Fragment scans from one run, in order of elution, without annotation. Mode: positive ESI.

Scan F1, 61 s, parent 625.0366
622.0289 [9999]
623.0319 [1748]
540.0057 [1004]
477.9886 [374]
558.0161 [358]

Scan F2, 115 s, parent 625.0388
622.0294 [9999]
623.0319 [1744]
540.0059 [1039]
477.9890 [391]
558.0156 [344]
475.9933 [211]

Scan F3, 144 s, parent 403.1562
403.1565 [9999]
202.1060 [1573]
145.0501 [901]
199.0574 [540]

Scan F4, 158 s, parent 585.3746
585.3738 [9999]
202.1063 [4377]
558.0164 [2392]
102.0916 [2163]
284.1820 [1398]
123.1187 [1092]
302.1976 [576]
385.2762 [551]
475.9870 [485]
203.1097 [469]
128.1086 [454]
402.2105 [444]

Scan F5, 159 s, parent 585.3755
585.3757 [9999]
202.1066 [4565]
102.0926 [3713]
558.0139 [1122]
302.1947 [1089]
284.1850 [828]
203.1133 [681]
123.1164 [654]
385.2682 [648]
402.2139 [534]
403.2154 [447]
145.0501 [372]
303.1981 [327]
475.9895 [327]
84.0821 [312]
184.1682 [306]
559.0259 [264]
485.3547 [258]
124.1223 [243]
486.3523 [228]

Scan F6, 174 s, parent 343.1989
202.1074 [9999]
145.0499 [4807]
123.1177 [2157]
203.1105 [1313]
81.0704 [790]
162.0771 [758]
102.0908 [681]
243.1453 [578]
228.1232 [573]
176.1110 [374]

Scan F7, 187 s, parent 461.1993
461.1983 [9999]
459.1820 [4785]
459.1285 [320]

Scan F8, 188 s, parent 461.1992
461.1987 [9999]
459.1835 [3147]
110.0715 [402]
331.2181 [338]

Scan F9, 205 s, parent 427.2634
216.1224 [9999]
159.0653 [3586]
123.1159 [1669]
115.0402 [1249]
202.1076 [1171]
102.0927 [1055]
242.1353 [599]
217.1277 [545]
84.0819 [502]
81.0708 [420]
284.1809 [385]
216.0724 [296]

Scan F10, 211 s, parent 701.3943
701.3932 [9999]
644.0115 [1014]

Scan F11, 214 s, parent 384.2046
384.2051 [9999]
381.6938 [3693]
331.2170 [3232]
313.2034 [1720]
84.0803 [1385]
89.0587 [1306]

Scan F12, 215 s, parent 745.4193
745.4220 [9999]
622.0247 [551]
120.0814 [449]

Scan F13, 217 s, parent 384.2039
205.1306 [9999]
183.1480 [3855]
156.1378 [1695]
178.1195 [1065]
331.2141 [590]
384.2029 [402]
206.1319 [392]
157.1431 [328]
72.0851 [295]
313.1998 [289]
184.1499 [279]

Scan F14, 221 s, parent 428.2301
428.2304 [9999]
425.2222 [2988]
425.7238 [1588]
426.2195 [803]
89.0613 [757]
133.0897 [688]
144.0751 [665]
251.0786 [596]
277.0937 [590]
240.1145 [585]
177.1081 [579]
331.3795 [504]
202.1063 [470]
123.1184 [459]
86.0990 [453]
403.2101 [436]

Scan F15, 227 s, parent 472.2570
472.2576 [9999]
469.2423 [2181]
133.0857 [1071]
89.0613 [1021]
469.7560 [1016]
177.1125 [827]
202.1058 [804]
403.1880 [610]
447.2299 [555]
470.2486 [494]

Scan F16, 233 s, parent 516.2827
516.2835 [9999]
513.2777 [1592]
333.0598 [926]
385.0500 [729]
89.0617 [639]
513.7698 [639]
177.1127 [527]
133.0781 [511]

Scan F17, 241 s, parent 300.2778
140.1435 [9999]
235.1650 [6738]
209.1505 [6108]
171.1272 [2491]
275.1974 [1915]
261.1832 [1638]
141.1465 [912]
263.7281 [848]
236.1706 [803]
259.1643 [803]
123.1177 [789]
164.0405 [767]
210.1526 [694]
276.1953 [608]
281.1086 [603]
102.0923 [599]
145.0489 [572]
165.0480 [495]
227.1851 [467]
202.1030 [458]
166.0534 [454]
117.0710 [422]
163.0323 [390]
264.2385 [377]
262.1877 [345]

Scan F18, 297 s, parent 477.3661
250.1774 [9999]
251.1797 [1383]

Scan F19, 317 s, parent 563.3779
563.3762 [9999]
184.0742 [454]

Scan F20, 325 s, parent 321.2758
209.1504 [9999]
321.2742 [1614]
210.1567 [1078]
127.0744 [782]
139.0722 [232]

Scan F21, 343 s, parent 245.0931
107.0865 [9999]
135.0802 [8105]
123.0393 [4919]
119.0846 [3950]
128.9858 [3466]
98.9754 [3249]
132.0442 [2927]
110.9757 [2759]
91.0555 [2296]
116.9856 [2275]
146.9950 [2251]
105.0717 [2082]
155.0018 [1564]
133.0640 [1501]
158.9959 [1329]
108.0896 [1318]
173.0119 [1222]
165.0080 [1181]
133.0999 [998]
177.0074 [993]
142.0455 [983]
119.0661 [855]
161.0127 [835]
169.0529 [820]
144.9795 [815]
114.0351 [804]
84.9598 [763]
124.9901 [759]
142.9995 [698]
209.0468 [667]
149.0527 [652]
136.0807 [616]
181.0681 [596]
150.0450 [535]
134.9948 [524]
105.0294 [494]

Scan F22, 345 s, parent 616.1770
616.1773 [9999]
557.1637 [3413]
558.1675 [1277]
614.1829 [747]
555.1675 [270]
559.1693 [228]
498.1473 [143]
540.0095 [113]
556.1735 [78]
543.1500 [72]

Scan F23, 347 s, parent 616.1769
616.1774 [9999]
557.1638 [3361]
558.1668 [1246]
614.1809 [718]
555.1667 [243]
559.1673 [232]
498.1490 [126]
543.1469 [90]

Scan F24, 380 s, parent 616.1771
616.1769 [9999]
557.1627 [2729]
540.0061 [1155]
558.1697 [1067]
614.1761 [796]
559.1670 [408]
477.9880 [368]
558.0189 [342]
475.9921 [252]
393.9693 [239]
457.9928 [216]
455.9886 [186]
557.0904 [186]
415.9660 [179]
572.1501 [179]
555.1706 [166]
413.9781 [150]
498.1490 [137]

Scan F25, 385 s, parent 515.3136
459.2492 [9999]
104.1078 [4499]
313.2737 [2472]
146.9818 [1681]
460.2520 [1371]
478.3311 [735]
86.0981 [550]
485.7790 [371]
515.3129 [354]
314.2755 [338]
184.0738 [333]
415.2236 [264]
105.1116 [240]
479.3321 [239]
216.9770 [231]
240.0990 [223]

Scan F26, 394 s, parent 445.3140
445.3147 [9999]
85.0291 [825]
147.1143 [450]
437.1871 [417]
81.0698 [391]
245.2261 [341]
95.0842 [328]

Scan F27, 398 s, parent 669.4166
669.4196 [9999]
666.4504 [1575]
184.0748 [837]
283.2635 [375]
311.2929 [343]

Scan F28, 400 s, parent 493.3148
493.3126 [9999]
184.0718 [3095]
490.3397 [2379]
491.3371 [1008]
104.1070 [442]

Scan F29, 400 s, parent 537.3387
537.3384 [9999]
534.3711 [2091]
535.3684 [896]
184.0708 [470]

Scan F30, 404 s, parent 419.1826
419.1823 [9999]
146.9820 [1053]
321.1417 [467]
285.1061 [443]
221.0507 [419]
156.0756 [382]
110.0719 [352]
286.1119 [267]

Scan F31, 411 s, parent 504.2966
283.2622 [9999]
504.2956 [2575]
284.2661 [2539]
102.0925 [1224]
380.3128 [700]
341.3026 [555]
164.0076 [310]
104.1076 [237]
381.3181 [233]
285.2675 [230]
461.2618 [217]
283.2022 [202]

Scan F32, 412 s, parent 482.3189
283.2627 [9999]
341.3046 [2876]
284.2664 [2041]
342.3077 [808]
285.2734 [365]
482.3154 [330]
244.0838 [283]
310.3091 [242]

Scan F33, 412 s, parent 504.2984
283.2621 [9999]
504.2972 [2783]
284.2657 [2235]
102.0915 [1470]
341.3034 [1184]
120.9663 [669]
461.2613 [498]
380.3079 [462]
104.1090 [319]
164.0102 [290]
473.1989 [264]
142.0869 [259]
206.0733 [237]
184.0721 [224]

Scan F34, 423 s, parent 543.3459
487.2798 [9999]
104.1075 [3296]
488.2839 [1853]
341.3048 [1588]
146.9823 [1322]
86.0976 [586]
184.0733 [334]
164.9925 [239]
443.2536 [239]
489.2879 [238]

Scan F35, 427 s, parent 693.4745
693.4766 [9999]
184.0717 [1742]
185.0761 [294]

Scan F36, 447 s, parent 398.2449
398.2438 [9999]
337.2062 [1172]
297.2768 [931]
339.2178 [781]
125.0029 [579]
396.2338 [540]
184.0713 [495]

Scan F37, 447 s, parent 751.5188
751.5185 [9999]
184.0723 [5273]
385.2722 [1041]
361.2741 [662]
185.0773 [507]
609.5239 [411]
386.2732 [345]
570.5165 [297]
362.2717 [254]
748.5803 [254]
145.1063 [244]
125.0007 [225]
146.9807 [203]
226.9533 [186]
279.2770 [184]
749.4487 [184]

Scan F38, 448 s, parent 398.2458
398.2451 [9999]
339.2261 [848]
337.2057 [762]
184.0733 [748]
216.9757 [406]
331.2061 [406]
297.2786 [388]
283.2678 [383]

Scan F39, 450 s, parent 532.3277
311.2940 [9999]
532.3278 [3454]
312.2973 [2409]
102.0920 [1221]
408.3439 [658]
409.3462 [288]
222.0391 [242]

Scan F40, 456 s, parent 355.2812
355.2814 [9999]
303.1850 [1666]
184.0730 [1387]
264.2669 [1000]
265.2689 [519]
304.1943 [431]
335.1879 [431]
285.1717 [407]
93.0711 [382]
137.1331 [382]

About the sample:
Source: Mus musculus
Mass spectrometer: impact
Study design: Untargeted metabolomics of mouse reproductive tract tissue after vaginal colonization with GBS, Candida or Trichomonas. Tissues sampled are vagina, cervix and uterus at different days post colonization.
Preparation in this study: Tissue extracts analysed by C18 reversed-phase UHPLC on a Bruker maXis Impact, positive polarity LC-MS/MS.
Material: cervix
Method: C18 RP-UHPLC positive maXis Impact
